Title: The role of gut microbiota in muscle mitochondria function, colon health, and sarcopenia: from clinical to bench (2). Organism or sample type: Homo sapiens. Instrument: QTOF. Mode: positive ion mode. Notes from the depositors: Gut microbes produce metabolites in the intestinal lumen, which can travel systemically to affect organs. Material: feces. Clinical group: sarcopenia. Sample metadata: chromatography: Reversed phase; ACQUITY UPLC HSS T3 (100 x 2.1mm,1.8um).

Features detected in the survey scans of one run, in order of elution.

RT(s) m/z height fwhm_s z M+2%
24 925.013 3.1e2 10 - -
24 107.966 2.4e2 3 - -
27 130.159 3.5e2 28 - -
28 158.963 2.8e2 7 - -
29 694.139 2.4e2 6 - -
37 158.963 3.5e2 5 - -
42 237.891 1.1e3 2 - -
42 223.024 1.1e3 4 - -
42 714.892 8.6e2 4 - -
42 380.925 8.2e2 6 - -
42 300.946 8.0e2 2 - -
42 365.859 7.3e2 2 - -
42 460.930 6.0e2 4 - -
42 394.903 4.6e2 7 - -
42 654.883 1.1e3 3 - -
42 594.875 7.8e2 2 - -
42 496.899 7.5e2 3 - -
42 629.800 7.0e2 2 - -
42 398.922 5.7e2 2 - -
42 335.868 5.5e2 2 - -
42 490.882 5.3e2 3 - -
42 754.858 4.1e2 2 - -
42 576.879 3.9e2 2 - -
42 84.911 3.7e2 3 - -
43 612.848 1.1e3 2 - -
43 514.871 8.7e2 2 - -
43 432.868 8.3e2 2 - -
43 768.834 7.9e2 2 - -
43 416.894 7.8e2 2 - -
43 752.860 5.6e2 2 - -
43 770.833 5.4e2 2 - -
43 708.825 5.4e2 2 - -
43 336.890 5.3e2 2 - -
43 478.901 3.9e2 3 - -
43 588.858 3.5e2 2 - -
44 463.011 7.5e2 5 - -
44 308.849 5.2e2 6 - -
44 129.139 5.2e2 2 - -
45 98.975 7.8e2 2 - -
46 383.054 6.8e2 2 - -
